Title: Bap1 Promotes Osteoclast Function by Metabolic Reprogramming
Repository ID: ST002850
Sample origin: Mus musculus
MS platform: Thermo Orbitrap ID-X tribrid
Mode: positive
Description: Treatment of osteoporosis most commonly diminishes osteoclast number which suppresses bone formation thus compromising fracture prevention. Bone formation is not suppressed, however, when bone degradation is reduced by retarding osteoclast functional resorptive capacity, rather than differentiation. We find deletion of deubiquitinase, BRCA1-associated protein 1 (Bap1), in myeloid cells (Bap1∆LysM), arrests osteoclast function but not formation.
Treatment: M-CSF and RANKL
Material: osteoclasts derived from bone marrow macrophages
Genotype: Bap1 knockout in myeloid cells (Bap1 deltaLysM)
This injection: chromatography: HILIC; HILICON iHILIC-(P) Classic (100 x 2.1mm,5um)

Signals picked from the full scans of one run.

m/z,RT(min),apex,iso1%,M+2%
118.065,3.53,1.8e5,-,-
118.086,3.62,6.0e7,0,2
312.363,3.62,3.0e5,18,-
119.083,3.62,1.8e5,-,-
332.331,3.65,4.6e7,26,3
119.090,3.65,3.2e6,2,-
709.073,3.65,7.8e5,-,-
173.479,3.65,3.5e5,-,-
241.155,3.65,3.2e5,-,-
444.057,3.65,2.1e5,20,-
391.054,3.65,1.9e5,-,-
499.057,3.65,1.9e5,-,-
235.165,3.65,1.8e5,-,-
118.086,3.68,5.2e7,0,-
332.320,3.68,2.7e5,-,-
86.096,3.68,2.0e5,-,-
332.346,3.68,1.7e5,-,-
284.331,3.71,1.1e6,19,-
205.126,3.71,6.1e5,-,-
137.046,3.76,3.3e7,5,-
269.088,3.79,4.1e6,9,1
537.169,3.79,1.3e6,22,-
291.070,3.79,4.2e5,-,-
138.043,3.79,4.1e5,-,-
304.300,3.82,4.6e7,22,2
137.046,3.82,3.2e7,5,-
204.123,3.82,2.1e7,8,1
132.102,3.82,6.6e6,5,-
86.096,3.82,1.8e6,5,-
212.095,3.82,8.2e5,7,5
173.478,3.82,2.2e5,-,-
305.298,3.82,1.9e5,-,-
230.248,3.96,2.9e6,14,1
152.057,4.02,2.7e5,-,-
132.102,4.05,4.7e6,6,-
86.096,4.05,1.7e6,5,-
212.095,4.05,7.0e5,-,-
138.055,4.08,2.0e5,7,-
604.385,4.08,1.9e5,41,-
86.096,4.11,1.4e6,6,-
204.087,4.11,1.9e5,8,-
92.037,4.20,7.0e5,-,-
112.051,4.27,5.0e5,3,-
150.058,4.33,8.0e5,5,-
92.037,4.42,6.3e5,-,-
205.097,4.42,2.8e5,-,-
188.071,4.48,8.8e5,11,-
205.097,4.48,5.0e5,9,-
122.096,4.55,4.0e5,-,-
338.050,4.58,1.3e6,-,-
285.047,4.58,7.1e5,-,-
287.044,4.58,4.5e5,-,-
283.050,4.58,4.2e5,-,-
446.054,4.58,2.6e5,22,-
712.068,4.58,1.8e5,-,-
340.047,4.61,1.0e6,-,-
336.053,4.61,6.6e5,-,-
552.060,4.61,1.9e5,-,-
553.059,4.61,1.8e5,-,-
92.037,4.64,5.9e5,-,-
116.071,4.67,4.2e6,0,1
261.144,4.67,3.3e5,12,-
212.095,4.70,5.3e5,-,-
342.044,4.70,4.3e5,-,-
388.129,4.70,2.8e5,17,-
116.071,4.73,1.0e7,0,-
118.086,4.73,2.0e6,5,-
713.067,4.73,1.9e6,10,81
70.065,4.73,1.3e6,3,-
717.061,4.73,8.5e5,-,-
72.081,4.73,7.6e5,4,-
117.074,4.73,5.6e5,6,-
711.070,4.76,1.6e6,-,-
177.044,4.76,6.2e5,-,-
179.041,4.76,5.7e5,-,-
719.058,4.76,3.6e5,6,31
707.076,4.76,2.0e5,-,-
118.086,4.85,9.0e5,-,-
284.099,4.88,1.6e6,9,-
359.102,4.88,6.1e5,-,-
386.113,4.88,6.0e5,13,-
198.089,4.88,1.9e5,-,-
152.057,4.91,2.4e6,4,-
92.037,4.91,6.0e5,-,-
247.129,4.91,6.0e5,-,-
247.058,4.91,6.0e5,-,-
124.087,4.91,2.9e5,7,-
786.164,4.91,2.1e5,30,-
343.161,4.94,2.3e5,-,-
413.203,4.94,1.9e5,-,-
569.293,4.97,5.0e5,27,-
162.111,4.97,4.7e5,-,-
174.033,5.00,1.7e6,4,-
212.095,5.00,1.3e6,-,-
282.118,5.00,5.9e5,11,-
488.728,5.00,4.0e5,46,-
310.113,5.02,2.4e7,13,2
274.092,5.02,2.1e7,12,1
292.103,5.02,1.3e7,11,1
619.219,5.02,2.1e6,24,6
256.082,5.02,7.6e5,10,-
332.095,5.02,5.7e5,11,-
121.028,5.02,4.4e5,-,-
636.246,5.02,4.0e5,28,-
197.044,5.02,3.7e5,-,-
124.087,5.02,3.0e5,-,-
332.075,5.02,2.7e5,9,-
641.201,5.02,2.6e5,27,-
250.092,5.02,2.2e5,-,-
214.071,5.02,2.1e5,-,-
232.082,5.02,2.0e5,-,-
945.350,5.02,1.9e5,35,-
151.039,5.02,1.9e5,-,-
215.055,5.02,1.8e5,-,-
162.112,5.05,2.3e7,11,1
310.109,5.05,4.7e5,-,-
274.089,5.05,4.7e5,13,-
349.118,5.08,1.0e6,15,4
118.065,5.08,2.8e5,-,-
162.108,5.08,2.5e5,-,-
604.385,5.08,2.4e5,37,-
162.116,5.08,2.4e5,-,-
255.218,5.08,2.0e5,17,-
162.117,5.08,1.8e5,-,-
182.081,5.11,3.9e6,8,-
491.187,5.11,1.2e6,23,-
119.049,5.11,4.0e5,-,-
302.207,5.11,2.4e5,13,-
136.076,5.13,1.1e6,8,-
91.054,5.13,6.8e5,5,-
146.117,5.13,6.7e5,-,-
147.022,5.13,6.2e5,-,-
123.044,5.13,3.8e5,8,-
189.123,5.13,3.8e5,9,-
147.044,5.13,2.4e5,-,-
95.049,5.13,1.9e5,-,-
101.017,5.13,1.7e5,-,-
212.095,5.16,1.6e6,-,-
130.159,5.16,7.7e5,-,-
171.113,5.16,2.3e5,-,-
166.053,5.19,5.7e5,4,-
147.121,5.22,2.7e5,4,-
320.091,5.25,7.2e5,11,4
378.941,5.25,4.2e5,-,-
113.000,5.25,4.0e5,-,-
284.959,5.25,3.0e5,-,-
178.071,5.25,2.5e5,6,-
636.085,5.25,2.3e5,24,6
212.095,5.37,1.9e6,7,4
290.135,5.37,1.3e6,10,-
92.037,5.37,6.0e5,-,-
122.096,5.37,3.9e5,-,-
333.086,5.37,3.7e5,13,-
375.206,5.37,3.7e5,16,-
144.982,5.37,3.3e5,-,-
357.250,5.37,3.2e5,20,-
104.071,5.37,1.7e5,-,-
98.071,5.43,1.7e5,-,-
251.037,5.48,5.6e6,5,-
127.025,5.48,6.2e5,-,-
365.113,5.48,4.8e5,12,5
175.108,5.48,2.3e5,7,-
117.066,5.48,1.8e5,-,-
127.021,5.51,2.3e5,-,-
126.019,5.51,2.3e5,-,-
170.058,5.51,2.1e5,-,-
126.022,5.54,3.4e7,0,5
501.066,5.54,4.5e6,9,17
626.081,5.54,3.2e6,12,20
376.051,5.54,1.7e6,6,13
751.096,5.54,6.5e5,23,22
108.011,5.54,5.4e5,-,-
876.110,5.54,3.3e5,31,30
518.093,5.54,2.8e5,-,-
688.589,5.54,1.9e5,51,-
253.032,5.57,5.5e5,6,-
92.037,5.57,4.9e5,-,-
102.055,5.57,4.2e5,5,-
126.025,5.57,2.4e5,14,72
120.066,5.60,3.2e6,3,1
214.130,5.60,5.6e5,7,-
74.060,5.60,4.3e5,-,-
495.110,5.60,2.8e5,10,-
126.026,5.60,1.8e5,-,-
102.055,5.63,5.6e5,4,-
168.077,5.63,2.8e5,9,-
136.062,5.63,2.5e5,-,-
126.022,5.65,1.6e7,0,-
723.115,5.65,5.5e5,20,14
258.110,5.65,3.8e5,-,-
848.129,5.65,2.0e5,-,-
598.100,5.68,7.6e5,18,8
473.085,5.68,2.6e5,-,-
348.070,5.71,3.9e7,11,1
695.134,5.71,1.8e6,26,6
559.158,5.71,1.1e6,23,3
136.062,5.71,8.1e5,5,-
349.068,5.71,7.1e5,-,-
92.037,5.71,5.5e5,-,-
426.048,5.71,3.2e5,6,-
820.148,5.71,3.0e5,38,-
229.118,5.71,1.7e5,-,-
122.081,5.74,4.5e5,-,-
370.052,5.74,3.1e5,8,-
348.058,5.74,1.9e5,-,-
132.066,5.77,1.1e6,-,-
308.097,5.77,3.0e5,-,-
326.108,5.79,6.8e5,12,-
290.087,5.79,5.5e5,12,-
132.066,5.82,2.0e5,-,-
90.055,5.85,3.1e6,-,-
130.050,5.85,2.0e6,-,-
132.073,5.85,3.7e5,-,-
388.255,5.85,1.9e5,-,-
655.154,5.85,1.9e5,-,-
148.060,5.88,1.3e7,5,-
308.091,5.88,6.8e6,9,4
133.074,5.88,1.7e6,-,-
84.045,5.88,1.3e6,5,-
156.077,5.88,7.4e5,8,-
102.055,5.88,7.0e5,-,-
110.071,5.88,2.9e5,-,-
90.091,5.88,2.0e5,-,-
114.066,5.91,1.2e6,4,-
173.478,5.91,2.5e5,-,-
712.048,5.91,1.9e5,95,-
132.077,5.94,1.5e8,5,-
258.110,5.94,3.4e7,8,1
90.055,5.94,4.7e6,3,-
389.180,5.94,1.3e6,14,-
114.066,5.94,1.2e6,4,-
84.044,5.94,1.1e6,6,-
263.146,5.94,1.1e6,7,-
104.107,5.94,5.7e5,-,-
284.106,5.94,2.2e5,-,-
110.027,5.96,2.2e6,-,-
515.213,5.96,4.9e5,-,-
132.082,5.96,3.4e5,-,-
362.084,5.96,2.6e5,-,-
280.092,5.96,2.1e5,-,-
129.066,5.99,5.9e5,-,-
132.082,5.99,2.8e5,-,-
132.077,6.02,8.9e7,-,-
90.055,6.02,2.8e6,-,-
110.027,6.02,1.4e6,-,-
345.078,6.05,3.4e5,-,-
249.108,6.08,2.1e5,-,-
147.076,6.11,1.0e7,7,1
134.045,6.11,3.0e6,3,-
102.128,6.11,4.7e5,-,-
130.050,6.14,8.7e6,3,-
664.117,6.14,4.7e6,22,5
84.044,6.14,1.5e6,-,-
133.061,6.14,7.4e5,3,-
88.039,6.14,4.0e5,-,-
212.095,6.17,7.9e5,-,-
101.071,6.17,2.5e5,-,-
146.093,6.20,1.0e6,4,-
90.055,6.23,4.1e6,3,-
271.153,6.23,2.2e6,25,-
541.298,6.23,8.2e5,24,4
102.128,6.23,6.0e5,-,-
123.055,6.23,2.2e5,8,-
156.042,6.23,2.0e5,-,-
569.314,6.23,1.8e5,62,-
90.055,6.26,4.4e6,2,-
104.071,6.26,1.1e6,4,-
87.044,6.26,4.2e5,-,-
86.060,6.26,3.1e5,-,-
88.112,6.26,2.2e5,-,-
90.055,6.29,3.9e6,3,-
184.073,6.35,1.4e7,5,1
212.095,6.35,1.1e6,7,-
367.139,6.35,3.4e5,11,-
184.072,6.38,5.4e5,-,-
122.096,6.38,4.1e5,-,-
106.050,6.38,3.3e5,-,-
325.043,6.41,1.2e6,8,2
262.051,6.41,3.0e5,-,-
97.028,6.41,1.9e5,-,-
92.037,6.44,5.1e5,-,-
118.061,6.44,2.0e5,-,-
216.063,6.47,1.4e6,5,-
185.077,6.47,6.3e5,1,3
102.128,6.47,4.3e5,-,-
205.082,6.47,3.0e5,8,-
203.114,6.50,3.0e6,6,1
198.053,6.50,1.9e5,-,-
175.108,6.53,3.5e5,-,-
132.077,6.59,3.1e6,-,-
126.022,6.59,2.3e5,-,-
102.128,6.62,4.9e5,6,-
309.129,6.62,1.8e5,12,-
132.077,6.65,6.3e5,-,-
144.982,6.65,3.5e5,-,-
706.066,6.77,2.0e5,20,7
608.089,6.80,6.4e5,17,4
132.077,6.86,1.7e6,-,-
142.026,6.89,1.9e6,2,1
615.155,6.92,1.7e6,21,5
132.077,6.92,7.5e5,-,-
184.073,6.92,6.2e5,-,-
258.110,6.92,2.2e5,9,-
283.045,6.92,2.1e5,-,-
324.059,7.01,1.2e6,9,2
112.051,7.01,3.0e5,3,2
184.073,7.04,3.5e5,-,-
428.037,7.07,2.9e6,10,2
212.095,7.07,1.1e6,7,4
88.112,7.07,5.0e5,-,-
106.086,7.07,2.7e5,-,-
132.077,7.13,5.1e5,-,-
88.112,7.16,6.2e5,5,-
144.982,7.22,3.9e5,4,44
122.096,7.26,4.6e5,-,-
447.068,7.26,3.6e5,10,-
98.071,7.26,2.1e5,-,-
132.077,7.32,8.0e5,-,-
399.144,7.38,5.0e5,14,4
102.128,7.38,3.3e5,-,-
230.186,7.38,1.8e5,12,-
584.089,7.42,7.5e5,17,4
405.009,7.42,5.4e5,9,2
364.065,7.48,3.2e6,10,1
212.095,7.48,8.4e5,-,-
276.155,7.48,6.3e5,12,-
122.096,7.48,4.7e5,-,-
152.057,7.48,3.5e5,5,2
386.047,7.51,1.9e5,10,-
102.128,7.54,3.1e5,6,-
405.010,7.67,3.9e5,9,-
427.095,7.67,2.8e5,12,9
92.037,7.70,4.1e5,-,-
422.036,7.70,3.1e5,11,-
122.096,7.89,4.9e5,-,-
508.003,7.89,4.1e5,7,3
104.107,7.92,2.1e5,-,-
122.096,7.99,4.2e5,-,-
744.083,7.99,3.8e5,24,6
242.642,7.99,3.7e5,22,-
104.107,8.02,1.0e7,12,-
88.112,8.05,1.9e5,6,-
104.107,8.08,1.9e7,7,-
613.159,8.14,9.2e6,24,7
68.128,8.14,2.3e5,-,-
635.142,8.14,1.9e5,19,9
307.083,8.14,1.7e5,20,-
104.107,8.17,1.5e7,-,-
176.971,8.26,3.0e5,-,-
212.095,8.29,8.0e5,-,-
709.935,8.29,6.1e5,5,-
710.078,8.29,5.2e5,-,-
709.792,8.29,4.9e5,9,-
710.221,8.29,4.6e5,-,-
828.089,8.29,2.7e5,97,-
710.364,8.29,2.5e5,-,-
827.922,8.29,2.4e5,120,-
105.111,8.35,3.3e5,-,-
176.971,8.42,4.5e5,-,-
122.096,8.42,4.5e5,-,-
104.107,8.48,4.2e6,-,-
104.107,8.51,5.1e6,-,-
144.982,8.51,3.1e5,-,-
352.935,8.54,2.3e5,-,-
92.037,8.57,3.3e5,-,-
260.197,8.61,5.3e5,10,-
104.107,8.64,3.2e6,-,-
144.982,8.67,3.6e5,-,-
92.037,8.67,3.2e5,-,-
122.097,8.70,5.3e5,-,-
176.971,8.70,5.0e5,-,-
138.091,8.93,1.8e5,-,-
176.971,8.99,4.8e5,-,-
138.091,9.12,2.0e5,-,-
98.071,9.15,2.6e5,-,-
203.150,9.18,1.7e5,12,-
98.071,9.22,2.2e5,-,-
203.150,9.25,2.8e5,7,-
144.982,9.28,3.6e5,-,-
189.160,9.47,1.9e5,8,-
144.982,9.54,3.4e5,-,-
176.971,9.57,4.2e5,-,-
130.109,9.57,2.6e5,3,-
98.071,9.63,2.0e5,-,-
144.982,9.66,3.8e5,-,-
138.091,9.66,1.9e5,-,-
92.037,9.69,2.5e5,-,-
123.055,9.73,2.1e5,-,-
115.087,9.76,2.9e5,-,-
176.971,9.85,3.7e5,-,-
122.097,9.89,4.7e5,-,-
212.095,9.89,1.9e5,-,-
92.037,9.98,2.7e5,-,-
138.091,9.98,1.9e5,-,-
98.071,10.01,2.4e5,-,-
122.097,10.05,5.2e5,-,-
144.982,10.05,3.2e5,-,-
122.097,10.17,4.9e5,-,-
138.091,10.27,1.8e5,-,-
257.933,10.30,6.7e5,-,-
